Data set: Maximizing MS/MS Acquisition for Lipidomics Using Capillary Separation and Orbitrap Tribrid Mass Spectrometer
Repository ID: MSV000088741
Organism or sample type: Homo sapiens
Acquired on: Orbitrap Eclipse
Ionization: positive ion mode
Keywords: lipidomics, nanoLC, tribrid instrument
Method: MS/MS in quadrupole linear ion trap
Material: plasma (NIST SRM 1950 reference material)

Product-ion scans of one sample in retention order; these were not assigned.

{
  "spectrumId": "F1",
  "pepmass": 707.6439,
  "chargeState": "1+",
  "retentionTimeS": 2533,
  "Mz": [86.1180,124.9541,144.9671,147.0100,184.1230,184.9561,200.9391,202.0540,213.1420,242.9210,272.2620,338.8140,364.3940,370.3050,457.7270,467.2420,468.9290,480.8470,509.1950,535.3300,552.9100,578.8840,595.5360],
  "rel_int": [6.6,3.8,3.8,3.5,100.0,34.3,3.6,7.3,6.0,6.9,5.0,3.2,3.6,4.4,3.2,4.6,6.3,4.3,3.3,3.3,3.8,4.8,6.6]
}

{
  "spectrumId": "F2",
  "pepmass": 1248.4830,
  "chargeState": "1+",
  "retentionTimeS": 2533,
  "Mz": [119.0290,147.0000,158.9330,410.1501,423.4780,467.0110,482.8740,494.1981,507.7240,508.1240,508.5490,509.9080,522.7130,523.0170,524.8190,536.0071,559.6810,590.0430,592.8301,594.0910,616.9870,617.5601,617.9880,628.2070,683.0680,684.5380,786.7670,1110.4091],
  "rel_int": [13.2,20.0,13.5,20.4,36.5,16.6,15.0,23.4,19.5,37.9,16.5,18.2,17.9,15.1,17.0,44.7,13.3,17.9,23.2,42.3,23.8,30.5,100.0,16.4,14.0,14.5,14.2,13.0]
}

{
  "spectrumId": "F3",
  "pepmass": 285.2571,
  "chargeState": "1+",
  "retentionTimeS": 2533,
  "Mz": [56.9901,67.0440,68.9350,81.0460,83.0941,84.9700,95.0280,96.0240,97.0451,107.0230,109.0371,120.9821,125.1370,135.1750,136.1710,145.0941,161.0350,162.0551,163.0350,173.0820,176.0790,188.1421,189.0620,190.1941,204.0530,216.0890,230.2910,269.9191],
  "rel_int": [100.0,27.7,39.0,70.3,66.5,37.5,49.0,36.0,38.1,26.0,53.8,26.6,26.8,47.7,28.7,31.5,44.2,27.5,42.4,38.0,32.7,26.1,33.2,28.8,35.6,35.7,42.2,36.5]
}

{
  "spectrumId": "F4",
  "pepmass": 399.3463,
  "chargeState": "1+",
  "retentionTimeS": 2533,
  "Mz": [54.9430,56.9910,71.0060,72.0220,83.0520,85.0940,88.0710,95.0510,101.0680,111.0811,129.1190,147.0481,150.9370,165.1600,193.0541,199.0530,200.0680,221.0020,231.1170,239.2231,249.2480,267.2480,277.1400,295.0941,356.6870,358.7780,372.4130,372.8340],
  "rel_int": [11.9,79.8,29.7,13.0,21.4,18.1,84.1,12.7,29.0,57.9,24.6,15.6,15.6,33.2,12.8,21.4,22.6,39.6,16.3,26.1,100.0,94.2,28.9,58.0,95.6,48.9,28.3,47.0]
}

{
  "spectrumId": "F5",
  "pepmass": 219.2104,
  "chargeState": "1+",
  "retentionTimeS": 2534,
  "Mz": [56.9791,68.9621,77.0510,79.0350,93.0870,95.0191,105.0120,107.0561,121.1011,135.0851,140.9330,163.0690,177.0530],
  "rel_int": [3.1,3.6,19.0,4.0,7.6,100.0,16.4,11.9,7.3,5.2,30.2,3.6,4.7]
}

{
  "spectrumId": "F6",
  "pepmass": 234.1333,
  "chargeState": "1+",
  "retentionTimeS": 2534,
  "Mz": [44.9310,54.9070,57.0340,71.0140,81.0541,83.0350,89.0001,93.0400,94.0321,95.0840,96.1100,99.0260,101.1311,106.9800,108.0280,110.0680,111.0260,121.0750,122.1040,129.0070,135.0371,136.0740,149.0880,155.0211,173.0530,177.9841,199.1910,217.1480],
  "rel_int": [23.1,23.9,20.4,18.3,13.3,28.8,11.8,23.7,10.2,18.8,15.8,14.3,21.8,14.9,18.1,9.8,71.9,22.5,15.3,13.3,10.1,18.6,10.6,77.3,93.1,12.4,17.2,100.0]
}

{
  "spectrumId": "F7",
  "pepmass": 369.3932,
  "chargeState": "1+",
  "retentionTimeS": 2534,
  "Mz": [71.0590,72.0220,73.0900,83.1130,96.0770,119.9330,121.8820,133.9070,135.9150,137.9750],
  "rel_int": [9.9,10.4,8.0,20.0,60.1,16.8,35.4,37.3,100.0,17.0]
}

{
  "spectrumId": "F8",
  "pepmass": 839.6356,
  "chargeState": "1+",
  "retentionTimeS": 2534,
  "Mz": [80.9921,95.0500,107.0241,109.0890,119.1361,173.0560,184.1261,185.1730,263.2440,370.4480,387.4470,501.6070,509.5230,527.4840],
  "rel_int": [8.7,9.1,3.5,3.6,3.4,3.6,100.0,8.3,5.3,3.4,3.7,3.5,10.2,9.8]
}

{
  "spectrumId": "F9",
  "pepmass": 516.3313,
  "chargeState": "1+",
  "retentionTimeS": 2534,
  "Mz": [85.0130,89.0801,102.0831,119.0730,127.0670,327.2341,355.2340,498.4200],
  "rel_int": [8.8,3.3,100.0,27.4,3.6,5.2,9.0,3.2]
}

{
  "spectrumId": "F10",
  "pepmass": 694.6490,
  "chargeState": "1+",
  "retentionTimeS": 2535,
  "Mz": [74.0480,111.1181,327.2240,369.2590,373.6821,415.8870,428.7820,442.8700,443.3971,443.7870,470.8970,484.8460,485.8000,486.7561,512.9241,527.0240,527.8340,528.2870,544.2590,552.2110,554.8600,559.9350,581.3980,586.7770,587.1340,636.9841,674.4760,678.6880],
  "rel_int": [8.9,7.7,8.2,8.3,8.0,7.3,42.5,8.5,16.8,20.1,33.8,10.3,15.2,8.6,54.8,7.6,51.9,9.7,10.6,7.4,100.0,10.5,8.6,29.6,12.4,11.6,7.4,11.2]
}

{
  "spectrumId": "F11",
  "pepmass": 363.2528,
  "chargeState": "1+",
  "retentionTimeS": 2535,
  "Mz": [56.9761,88.1150,95.9931,106.9550,122.0271,133.0260,137.0191,141.9701,147.1110,149.0140,150.0000,150.9190,166.9900,176.1960,202.0690,246.2281,250.9010,252.1251,276.9080,280.0800,286.8330,290.0270,303.9371,328.1850],
  "rel_int": [39.0,100.0,4.9,3.3,3.5,5.6,3.4,3.6,3.0,59.8,28.6,4.1,3.3,4.6,3.2,4.5,3.2,7.7,3.2,3.7,4.3,3.4,4.9,5.6]
}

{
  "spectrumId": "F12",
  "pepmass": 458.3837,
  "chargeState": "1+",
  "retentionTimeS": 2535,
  "Mz": [56.9290,71.0810,73.9460,83.1131,84.9811,88.0770,95.0420,102.0880,109.0770,121.1620,127.1060,135.1011,139.1371,153.0440,181.0621,185.1761,189.1470,199.0970,202.1221,203.2530,224.0101,249.8991,308.2370,315.1441,325.8670,357.7260,381.3540,440.1620],
  "rel_int": [8.8,8.5,11.8,5.6,7.4,30.4,5.9,11.6,30.8,17.1,100.0,6.7,11.2,21.9,42.9,21.7,6.5,20.7,5.8,46.9,6.7,5.7,58.5,5.9,6.6,14.3,9.1,6.1]
}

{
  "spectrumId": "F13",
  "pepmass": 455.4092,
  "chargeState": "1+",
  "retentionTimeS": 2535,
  "Mz": [68.9480,71.0651,97.0931,111.0811,125.0941,133.0961,143.0260,149.1881,166.0381,167.0600,211.1061,213.0171,215.1211,218.9821,231.1510,253.2021,321.3050,343.0531,355.3450,357.9930,384.8701,413.5091,419.2840,437.3620],
  "rel_int": [4.4,22.4,4.6,4.8,4.3,3.7,6.2,12.6,3.2,15.9,3.2,16.4,4.4,4.2,100.0,3.1,3.5,3.9,4.3,6.2,3.1,5.2,6.4,13.9]
}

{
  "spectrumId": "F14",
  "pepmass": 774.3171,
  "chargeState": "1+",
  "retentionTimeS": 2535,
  "Mz": [147.0531,184.0630,314.3260,315.2360,316.3611,356.7420,384.8170,399.6571,426.9520,441.7740,468.8850,484.0611,510.8930,514.8970,515.6251,527.0040,542.7870,543.3130,564.8470,578.9830,579.3340,591.9221,592.7770,593.3961,593.8281,606.0060,715.9421,717.6091],
  "rel_int": [18.2,82.0,38.9,76.9,100.0,25.8,55.7,25.5,41.0,46.8,61.1,19.3,72.9,79.2,20.7,21.0,34.4,16.1,14.5,68.6,17.8,42.6,13.9,13.9,32.1,46.2,75.4,23.7]
}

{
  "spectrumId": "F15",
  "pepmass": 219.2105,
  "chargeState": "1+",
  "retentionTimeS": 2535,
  "Mz": [57.0300,68.9570,71.0070,76.9830,77.9451,81.0030,95.0441,96.0350,100.8960,105.0060,106.0620,107.0960,108.0640,122.0250,133.0250,134.9101,135.9650,140.9991,141.9440,145.9841,159.8341,162.9501,164.0610,177.9890,192.0910,202.1680,204.1310,205.2300],
  "rel_int": [8.8,3.9,3.5,15.4,14.5,3.6,100.0,92.2,3.5,13.0,21.2,11.2,13.9,7.2,5.1,3.6,4.8,40.7,33.1,3.4,4.5,4.1,5.6,11.6,3.6,6.0,3.5,8.1]
}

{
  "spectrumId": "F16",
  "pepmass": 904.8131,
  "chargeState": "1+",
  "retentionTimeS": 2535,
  "Mz": [74.0320,81.1081,95.0571,96.9730,109.0510,123.1341,135.0680,136.0331,150.0350,183.9930,264.0660,341.3400,502.2751,601.5840,602.3781,602.8030,603.5570,603.9730,604.5980,605.2131,605.6370,606.3770,606.7010,607.5110,620.4681,627.5400,631.5261,904.8030],
  "rel_int": [54.3,19.0,18.1,8.8,9.8,10.6,14.1,8.5,7.9,48.6,8.0,9.5,7.7,7.6,9.0,13.5,67.4,11.3,100.0,28.2,82.7,14.9,30.1,46.3,7.3,34.8,11.0,51.0]
}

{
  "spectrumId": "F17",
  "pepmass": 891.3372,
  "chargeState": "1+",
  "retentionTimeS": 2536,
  "Mz": [87.0580,90.0670,147.1290,156.9190,161.0411,268.2130,314.2270,445.3490,564.0040,571.1180,582.9000,590.6191,618.8051,623.5450,631.5701,640.0370,661.1050,747.5171,785.0480,806.6901,831.3011,847.6111,873.1110,874.3970],
  "rel_int": [4.6,4.0,4.6,4.6,4.6,7.3,100.0,3.2,5.9,3.3,5.3,3.7,5.5,8.0,3.2,8.8,3.1,11.6,6.7,15.7,3.3,3.7,3.2,10.2]
}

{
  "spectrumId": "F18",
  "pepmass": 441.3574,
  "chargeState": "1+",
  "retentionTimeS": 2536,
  "Mz": [56.9281,70.9800,80.9740,82.9910,85.0430,95.1060,98.9731,102.0331,109.1180,111.0511,134.9480,153.1120,159.0831,181.1581,202.9641,265.2680,340.2161,341.2671,352.1030,352.8011,372.0390,381.4720,385.3181],
  "rel_int": [6.5,5.0,5.9,9.9,3.3,3.7,100.0,4.2,3.5,4.0,5.1,4.9,12.5,13.5,3.2,8.7,3.6,3.5,38.7,3.1,4.1,11.5,4.4]
}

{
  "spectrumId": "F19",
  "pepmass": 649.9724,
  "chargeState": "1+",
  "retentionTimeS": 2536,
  "Mz": [95.0521,107.0001,109.1420,123.0691,133.0880,135.0680,136.9670,165.1180,175.1660,177.1610,191.1991,279.1901,287.1920,291.1541,319.0870,361.3081,369.4160,373.3170,381.8851,398.7561,423.8100,465.7150,480.7430,507.8800,522.9551,549.8510,550.2451,581.8911],
  "rel_int": [62.7,21.9,36.6,28.6,18.4,27.9,18.5,41.4,27.4,17.6,26.1,17.8,21.8,32.7,25.1,100.0,45.1,68.2,30.6,26.5,27.6,43.5,20.9,41.5,56.9,56.0,58.5,25.3]
}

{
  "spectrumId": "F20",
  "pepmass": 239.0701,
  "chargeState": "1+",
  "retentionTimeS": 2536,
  "Mz": [44.9371,56.9870,59.0271,69.0360,73.0431,80.9570,82.9791,85.0091,89.0190,91.0741,95.0420,97.0741,99.0340,105.0860,107.0690,109.0800,118.9850,123.0450,133.0301,148.9810,155.0051,161.0010,162.9331,165.0651,183.0931,197.0760,211.1031,221.0681],
  "rel_int": [37.2,34.6,18.3,16.4,24.9,12.2,12.8,10.8,54.4,80.2,26.8,9.4,7.3,39.3,9.2,16.8,11.4,22.0,20.1,12.8,9.3,13.8,14.5,9.5,10.5,12.5,7.2,100.0]
}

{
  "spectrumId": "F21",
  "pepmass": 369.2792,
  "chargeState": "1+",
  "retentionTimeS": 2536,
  "Mz": [96.9110,97.9080,110.1180,111.8790,299.3300,313.3770],
  "rel_int": [22.3,71.8,100.0,50.5,18.0,21.3]
}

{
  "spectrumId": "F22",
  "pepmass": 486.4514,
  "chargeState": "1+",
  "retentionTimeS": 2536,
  "Mz": [60.0060,61.9681,67.0520,96.1231,101.9481,109.1290,120.9820,133.0131,151.1711,166.0951,187.1161,202.9861,243.2730,247.1350,323.1340,346.3480,358.7320,359.3090,359.9871,389.1900,402.9440,421.8210,426.9540,431.2380,432.1081,446.0900,451.4900,469.3240],
  "rel_int": [100.0,12.8,9.8,17.0,17.1,10.3,13.4,10.9,13.8,7.2,7.5,8.2,7.7,7.0,7.9,77.3,13.9,8.1,18.2,7.2,6.7,6.6,16.1,7.6,6.7,7.6,17.0,10.7]
}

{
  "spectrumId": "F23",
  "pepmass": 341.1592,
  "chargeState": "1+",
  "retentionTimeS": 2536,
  "Mz": [54.9240,57.0051,67.0130,68.9850,71.0291,73.0210,81.0510,85.0891,91.0350,93.0300,95.0940,99.0491,111.0321,119.0401,132.9441,145.0330,159.1920,163.1760,183.1440,249.1210,284.2360,285.1811,299.0940,322.9351,324.9440,325.2961],
  "rel_int": [11.6,16.8,3.1,3.1,13.6,100.0,7.2,6.7,86.0,4.0,9.7,93.5,3.2,4.8,3.6,3.2,4.0,3.3,4.1,3.0,3.1,5.2,3.1,3.2,28.8,14.8]
}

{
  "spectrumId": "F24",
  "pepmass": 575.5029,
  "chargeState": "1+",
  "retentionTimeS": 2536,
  "Mz": [67.0721,69.0691,71.0861,79.0551,81.0910,93.0760,107.0991,109.1240,123.1040,133.1241,135.1080,137.1451,147.0771,149.1110,151.1431,161.1490,163.1351,165.1660,175.0701,221.1861,237.2780,239.2401,245.2531,263.2680,265.2491,313.3480,319.2520,575.5080],
  "rel_int": [9.3,6.4,8.5,2.4,17.8,3.7,3.2,14.0,9.0,2.3,5.3,4.1,1.7,2.9,2.3,2.5,2.3,1.3,1.7,1.3,1.8,6.4,2.9,7.6,1.5,2.0,1.9,100.0]
}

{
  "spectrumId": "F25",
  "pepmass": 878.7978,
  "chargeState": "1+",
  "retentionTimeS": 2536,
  "Mz": [73.9170,81.0250,82.0630,83.0530,86.0570,95.0450,96.1050,97.0290,109.1360,110.0350,123.1020,135.0780,184.0560,240.2271,265.1771,576.6411,577.5751,578.6160,579.5640,580.5520,581.5780,602.5560,603.6300,604.5131,605.2070,605.6090,606.5710,607.8231],
  "rel_int": [7.7,12.4,6.2,7.5,5.7,18.7,7.7,5.3,13.6,7.2,7.7,4.5,100.0,6.3,8.4,14.8,44.6,62.0,78.4,61.4,37.9,8.1,37.9,55.4,5.5,29.4,4.3,4.3]
}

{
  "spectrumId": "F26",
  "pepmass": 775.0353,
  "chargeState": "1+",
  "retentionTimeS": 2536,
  "Mz": [184.0180,314.3521,315.3290,355.7710,383.8060,399.8890,424.7950,425.8670,440.7190,441.0430,441.8780,467.9890,482.9370,494.8560,509.0130,509.8540,513.8690,514.8670,524.7640,525.8651,541.9360,552.0170,562.8940,564.0551,577.9130,590.9590,604.9650,715.0270],
  "rel_int": [21.4,44.3,88.2,14.3,46.3,11.1,13.9,50.4,15.6,10.7,8.1,47.8,33.1,16.4,19.3,100.0,37.2,11.4,15.5,19.7,57.3,12.5,8.8,12.2,47.2,15.8,36.6,59.8]
}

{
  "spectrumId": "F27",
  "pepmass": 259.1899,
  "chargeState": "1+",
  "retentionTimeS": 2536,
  "Mz": [54.9391,57.0350,67.0630,69.0051,71.0230,83.0810,91.0720,95.0390,101.0111,105.0780,107.0441,109.0360,111.1150,119.0130,121.1541,123.1031,129.0441,133.1091,135.1300,137.1150,147.0390,149.0511,161.1170,163.0550,175.0880,189.2080,203.2160,217.2380],
  "rel_int": [14.8,28.5,5.4,23.3,15.4,10.5,16.7,38.9,8.6,47.9,29.7,25.6,6.8,48.1,19.3,11.3,4.8,71.5,11.7,5.8,100.0,5.0,45.4,5.8,24.7,16.7,27.1,10.3]
}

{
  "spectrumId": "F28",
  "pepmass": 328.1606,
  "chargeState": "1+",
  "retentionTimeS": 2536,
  "Mz": [56.9630,68.9670,71.0131,73.0910,80.8840,90.0020,90.9770,98.9780,102.1150,132.1240,136.9880,147.0231,151.9430,154.0491,159.1651,163.0210,216.1240,221.0560,225.1360,226.7800,229.1450,233.0240,234.1070,239.0220,251.1910,286.2130,310.1420,311.1901],
  "rel_int": [12.8,3.4,3.5,6.6,3.5,4.1,9.3,20.6,7.4,3.5,3.9,4.6,3.5,5.6,6.1,4.2,4.1,75.0,25.9,7.2,4.5,3.9,11.8,100.0,5.8,3.2,3.4,4.0]
}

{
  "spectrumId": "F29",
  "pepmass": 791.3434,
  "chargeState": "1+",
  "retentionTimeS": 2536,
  "Mz": [86.1140,88.0690,142.0210,143.0330,143.9311,184.1210,264.3060,314.1021,315.3350,521.3490,547.5220,651.5870,775.2670],
  "rel_int": [5.5,5.8,26.6,6.2,4.2,100.0,3.2,8.1,25.5,3.7,3.4,10.8,9.0]
}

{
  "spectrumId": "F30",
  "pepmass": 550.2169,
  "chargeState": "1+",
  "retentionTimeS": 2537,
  "Mz": [71.0830,148.9501,222.1060,223.1091,225.0121,226.1820,227.0880,239.0570,240.0760,241.1180,242.1440,297.2630,300.0270,301.0480,356.0750,356.7950,372.1080,383.7020,384.7360,425.7810,426.8130,468.8831,497.3240,510.9200],
  "rel_int": [3.1,4.4,7.3,5.2,4.3,3.9,5.5,6.8,9.6,7.9,4.0,3.8,3.9,3.3,6.7,26.0,3.6,3.2,100.0,3.5,54.7,30.1,5.6,11.0]
}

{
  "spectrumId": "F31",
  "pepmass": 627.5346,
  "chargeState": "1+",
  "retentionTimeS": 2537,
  "Mz": [66.8851,69.0041,81.0380,83.0051,85.0230,91.0141,92.9820,95.1140,97.0950,105.0891,106.9950,109.1400,111.0910,119.1540,121.1070,123.0680,135.1260,137.1270,147.0600,149.0380,151.1040,203.0840,239.1011,240.0971,265.2671,289.1890,291.2760,341.3380],
  "rel_int": [38.9,28.1,95.8,27.0,16.4,28.8,35.1,100.0,35.4,13.8,32.4,47.3,17.5,28.2,39.4,36.2,19.6,19.2,16.0,38.7,13.7,14.0,15.5,19.6,14.6,13.8,13.9,84.9]
}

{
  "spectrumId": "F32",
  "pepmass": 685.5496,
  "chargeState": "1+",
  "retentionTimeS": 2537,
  "Mz": [184.1331,238.9690,354.9190,356.0670,359.0700,360.0720,428.9641,429.7560,430.2000,570.5810],
  "rel_int": [6.8,4.0,5.1,7.1,11.9,12.2,3.2,3.5,8.2,100.0]
}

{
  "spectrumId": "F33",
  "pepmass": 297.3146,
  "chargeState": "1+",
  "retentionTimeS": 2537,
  "Mz": [54.9540,56.9851,69.0120,71.0610,73.0031,74.0181,74.9090,79.0551,81.0290,82.9680,85.0331,91.0510,92.9240,95.1211,97.1030,121.1601,133.0641,139.1080,177.0710,199.1230,210.9760,225.0080,225.9740,227.0300,229.0541,279.3251,280.9991,283.0300],
  "rel_int": [34.1,29.6,21.7,17.0,28.9,5.3,4.9,5.6,21.3,14.6,10.9,22.7,11.0,8.6,15.9,15.6,6.3,9.4,6.2,5.3,6.1,32.0,22.9,100.0,7.9,6.5,9.2,22.3]
}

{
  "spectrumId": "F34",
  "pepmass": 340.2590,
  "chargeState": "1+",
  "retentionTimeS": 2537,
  "Mz": [54.9200,57.0251,59.0300,69.0040,84.1090,85.1050,95.0840,100.0660,111.0310,120.9910,123.0810,147.1271,165.0610,172.1131,193.0290,208.9900,210.2680,213.1880,221.0260,227.1390,237.9060,244.1511,249.1600,267.1981,276.7511,283.2320,284.2561,326.3360],
  "rel_int": [31.9,100.0,27.3,49.3,33.5,23.2,48.0,71.6,38.1,27.1,30.0,28.9,37.8,23.3,35.1,28.6,95.1,91.2,34.3,47.7,24.9,23.8,64.3,59.6,24.8,43.2,69.8,23.5]
}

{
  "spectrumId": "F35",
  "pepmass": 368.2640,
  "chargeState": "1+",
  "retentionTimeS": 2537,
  "Mz": [245.2621,257.3250,259.3221,285.3550,287.3500,299.2830,313.3780],
  "rel_int": [25.2,67.4,100.0,10.5,69.8,22.0,21.9]
}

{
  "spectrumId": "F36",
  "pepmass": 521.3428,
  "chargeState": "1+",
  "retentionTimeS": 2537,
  "Mz": [68.9940,82.9101,85.0890,96.9250,102.9990,104.0420,105.1440,109.0150,121.0931,122.9290,134.9750,149.0811,184.0630,185.0991,202.1950,211.1820,223.0360,237.1240,265.2320,284.8461,298.8300,300.8920,385.2811,450.3941,461.3220,485.1901,503.4241,504.0580],
  "rel_int": [8.8,8.3,11.9,6.9,7.0,45.7,18.4,20.0,20.6,14.1,5.6,21.4,100.0,14.3,6.1,10.7,7.2,5.7,17.8,9.2,7.2,6.3,6.5,8.7,15.0,12.9,18.8,11.5]
}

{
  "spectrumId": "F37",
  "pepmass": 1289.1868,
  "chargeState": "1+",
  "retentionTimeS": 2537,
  "Mz": [109.1240,117.1380,125.0430,135.0780,166.9560,215.0950,217.0220,243.2400,259.1920,398.0730,486.8520,563.4941,721.2120,737.3390,742.1260,808.7770,886.3200,889.3140,960.9470,997.6750,1021.4800,1156.1740,1259.5560],
  "rel_int": [37.8,24.0,52.2,75.7,30.5,26.0,24.8,74.5,54.4,20.7,24.4,53.2,28.7,34.5,36.7,20.2,20.7,23.8,49.6,24.4,100.0,24.1,31.2]
}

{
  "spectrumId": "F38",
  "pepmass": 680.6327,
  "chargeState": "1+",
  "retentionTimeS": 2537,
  "Mz": [80.9990,109.0750,111.0050,123.0421,209.2671,235.1551,307.1741,337.3541,369.2450,403.9030,430.6651,439.1360,472.8210,495.1911,530.1040,550.9330,551.3290,553.5280,556.9921,563.3541,607.5410,624.8170,662.4091,662.7661,663.5180],
  "rel_int": [3.5,4.0,3.3,6.1,5.9,3.0,3.1,3.1,12.5,3.6,5.2,4.9,8.8,38.2,7.3,5.2,100.0,3.2,11.1,3.0,71.7,3.7,5.9,8.8,32.2]
}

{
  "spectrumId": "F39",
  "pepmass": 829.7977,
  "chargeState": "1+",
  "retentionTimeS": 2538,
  "Mz": [71.0450,81.0230,81.9350,83.0361,86.0931,95.0661,96.0951,110.1300,123.1020,149.1081,151.0560,184.0531,185.0980,225.1330,226.1320,272.0920,299.0870,313.3060,523.5181,524.5190,525.4440,570.6671,571.5950,572.6100,575.3361,575.7410,577.4760,648.6630],
  "rel_int": [5.4,5.0,3.1,4.3,4.0,9.0,3.5,4.1,4.6,3.1,4.3,25.8,3.4,7.5,7.4,3.2,4.5,3.1,11.1,30.3,26.6,16.9,70.1,100.0,3.3,4.4,3.7,8.9]
}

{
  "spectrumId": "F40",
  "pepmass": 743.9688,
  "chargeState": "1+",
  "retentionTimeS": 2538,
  "Mz": [184.0621,239.1350,354.9330,356.6740,357.1530,358.9871,384.6620,385.1521,400.7550,412.7770,427.8530,429.0380,443.0200,454.9950,469.7790,483.6640,496.8911,497.5080,511.8300,525.8450,538.8870,578.7440,579.1600,620.4370,620.8400,621.3020,659.8651,701.6490],
  "rel_int": [15.0,10.1,8.0,9.7,6.3,6.1,16.2,9.0,5.7,42.7,33.8,6.1,5.5,26.7,27.1,6.2,28.9,7.6,56.8,15.0,100.0,13.6,12.4,5.3,53.1,12.5,5.3,7.3]
}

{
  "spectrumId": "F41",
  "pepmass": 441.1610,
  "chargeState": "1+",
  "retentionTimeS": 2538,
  "Mz": [56.9400,69.0611,70.9840,80.9831,85.0980,95.0980,98.9820,100.9731,109.1160,111.0850,121.0070,127.0761,135.0041,153.0920,158.9221,181.0980,199.1871,203.0400,265.1841,341.1690,351.9820,354.8021,356.9500,370.8060,381.2920,385.1590,398.6540,423.1490],
  "rel_int": [8.5,3.5,8.5,4.1,3.6,7.1,100.0,4.2,5.6,3.4,5.1,4.8,3.6,4.4,12.4,17.5,4.7,7.5,6.0,4.6,27.1,5.1,18.0,8.1,7.5,7.0,9.3,4.2]
}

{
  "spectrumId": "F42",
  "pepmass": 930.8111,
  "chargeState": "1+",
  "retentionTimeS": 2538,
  "Mz": [83.1080,90.8750,96.9880,100.0901,110.1330,133.1140,135.1131,263.9740,285.2170,300.2131,323.2710,353.2590,504.2520,577.6700,578.4910,587.3930,600.6350,604.1270,625.5930,647.3860,648.6031,650.4020,652.6010,674.7020,702.1350,810.6210,817.4330,900.6650],
  "rel_int": [12.4,14.7,13.3,100.0,15.0,19.6,19.3,13.1,18.2,14.6,13.1,18.5,17.5,46.4,41.8,12.1,15.6,30.2,14.5,17.8,41.0,13.9,23.2,36.2,16.1,13.6,13.2,12.4]
}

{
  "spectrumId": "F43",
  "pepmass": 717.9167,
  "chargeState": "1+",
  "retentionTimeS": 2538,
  "Mz": [183.9350,358.7910,385.8771,387.0270,400.9231,401.7850,427.8421,428.8210,441.8291,442.6950,443.8730,468.9561,469.6620,470.8510,483.8221,510.9290,512.9271,513.5910,516.6650,523.7371,528.8641,544.9670,551.8950,565.9980,580.9011,593.8401,608.0010,657.8271],
  "rel_int": [77.1,17.6,20.2,23.7,25.1,19.7,28.6,97.2,18.7,30.4,32.0,16.0,18.7,76.7,17.1,22.6,100.0,22.9,24.5,33.5,16.1,29.0,32.5,40.0,73.9,32.9,68.2,18.7]
}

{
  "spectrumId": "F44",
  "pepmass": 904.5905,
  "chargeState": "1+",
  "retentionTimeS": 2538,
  "Mz": [81.1150,85.1021,86.1150,95.0230,107.1220,111.0190,183.9810,264.2950,267.2780,305.9720,339.3870,341.2250,600.5411,601.5760,602.5670,603.5250,604.6640,605.5760,606.0090,606.5430,607.5280,608.2191,621.5800,622.5620,626.3671,627.5010,628.1061,631.5460],
  "rel_int": [15.7,6.9,9.2,16.6,9.2,9.2,43.8,26.9,7.4,10.7,5.2,21.1,6.8,7.7,39.5,100.0,81.1,73.7,6.6,63.1,7.2,7.3,6.5,5.5,7.0,61.8,9.1,5.8]
}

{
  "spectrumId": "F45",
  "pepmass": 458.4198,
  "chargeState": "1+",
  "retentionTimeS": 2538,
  "Mz": [56.9780,71.0080,74.0540,88.0000,109.1200,121.1250,123.0661,127.0280,133.0720,152.9480,171.1190,181.1691,185.0250,199.0641,201.9610,203.1111,209.1671,217.1420,284.8250,285.1820,308.2770,315.1541,358.7531,366.8020,386.1250,401.9290,423.3830,439.9951],
  "rel_int": [6.4,10.2,9.0,12.2,19.6,8.7,10.1,100.0,5.8,11.9,7.7,31.6,15.3,15.5,11.2,28.5,5.4,6.9,6.8,5.0,54.6,8.3,5.0,5.4,5.5,4.7,5.3,5.3]
}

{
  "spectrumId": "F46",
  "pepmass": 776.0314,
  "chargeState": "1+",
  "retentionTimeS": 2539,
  "Mz": [250.0801,384.8151,386.6701,401.9230,428.7690,443.7220,469.8600,470.9371,474.7050,484.9750,486.7670,497.8940,501.8781,512.3850,512.7061,513.1201,516.8641,527.7321,528.6900,544.8720,554.9650,565.8960,566.6251,580.9001,593.8870,607.9861,717.9210,718.2910],
  "rel_int": [21.4,20.9,44.9,32.0,100.0,26.2,38.8,74.9,25.8,26.2,26.0,21.5,26.8,21.5,73.7,63.6,39.7,22.9,29.5,49.8,28.6,31.9,21.4,48.4,44.8,60.8,49.2,26.1]
}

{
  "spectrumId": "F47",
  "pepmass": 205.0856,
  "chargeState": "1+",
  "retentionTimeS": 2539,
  "Mz": [69.0030,69.9070,79.9450,81.0451,83.0441,86.9490,88.0710,93.1021,93.9940,95.0060,95.9511,105.0060,107.0510,114.9560,118.9321,121.9921,123.1650,133.0930,134.0730,148.9860,150.0390,159.9590,160.9050,163.8611,165.0200,177.9520,187.9560,190.8861],
  "rel_int": [35.3,15.6,15.2,13.0,19.2,28.8,14.9,32.1,24.8,17.5,11.3,16.5,20.0,20.1,20.2,37.8,11.1,21.9,11.5,47.3,100.0,37.9,22.5,17.5,18.7,77.5,15.4,16.3]
}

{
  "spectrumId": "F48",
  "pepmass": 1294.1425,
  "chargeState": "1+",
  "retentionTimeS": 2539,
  "Mz": [303.0980,324.4010,343.1670,359.7791,391.0070,439.0640,477.9250,621.8230,625.2020,645.2161,648.7670,671.4030,671.7570,721.3480,745.3561,821.6600,823.2190,840.3000,879.8560,934.2760,1258.7020],
  "rel_int": [8.0,24.3,9.5,4.7,12.1,23.6,8.1,7.8,10.8,25.4,24.8,29.5,100.0,10.1,20.9,11.7,8.9,13.0,12.9,10.8,9.4]
}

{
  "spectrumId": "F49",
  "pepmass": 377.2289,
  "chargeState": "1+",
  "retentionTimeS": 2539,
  "Mz": [57.0190,68.8800,95.1290,100.0970,102.0741,105.0871,121.1270,128.9911,135.0750,177.9710,179.2260,185.0271,186.1151,196.1410,223.1890,229.0991,232.9340,235.2550,256.9880,264.1111,276.0160,291.9810,318.2500,332.1210,334.9110,335.3160,336.1800,360.1620],
  "rel_int": [6.6,3.8,6.2,5.2,89.2,14.0,4.5,7.7,7.5,5.0,17.0,7.0,5.1,4.5,7.6,7.7,4.2,3.8,7.1,5.3,6.0,5.1,9.7,10.8,9.5,3.6,100.0,4.1]
}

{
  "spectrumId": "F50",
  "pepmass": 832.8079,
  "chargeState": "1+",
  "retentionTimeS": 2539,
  "Mz": [70.9980,81.0510,86.0630,96.9880,108.9420,147.0160,151.0801,177.1101,184.0300,225.1970,355.0200,415.3401,523.7870,524.4661,525.4810,526.0500,526.5320,550.7690,552.6580,561.5110,566.3880,571.5751,572.5370,573.5890,578.5681,627.6000,649.5110,773.5780],
  "rel_int": [4.1,8.1,18.4,6.5,3.9,19.0,8.0,4.5,100.0,4.1,3.5,5.8,3.6,10.4,15.0,3.4,6.1,6.2,4.0,4.5,4.4,11.8,35.5,42.2,3.5,7.0,61.6,19.0]
}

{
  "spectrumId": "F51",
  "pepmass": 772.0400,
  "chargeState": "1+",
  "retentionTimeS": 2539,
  "Mz": [149.0480,167.0100,184.1440,221.0710,222.1250,224.8440,225.2060,238.8590,239.3000,240.0560,299.1230,300.1180,381.6530,381.9710,396.8800,423.8191,438.9210,465.8311,480.8650,507.9000,511.7820,534.9300,539.8550,561.8381,576.0140,588.9250,603.0420,712.9661],
  "rel_int": [26.2,32.2,47.9,58.9,22.2,23.8,20.3,20.0,34.4,25.4,40.4,32.6,29.9,25.0,20.2,51.4,30.5,38.8,40.2,100.0,51.9,19.4,59.9,24.5,31.2,19.4,38.5,60.8]
}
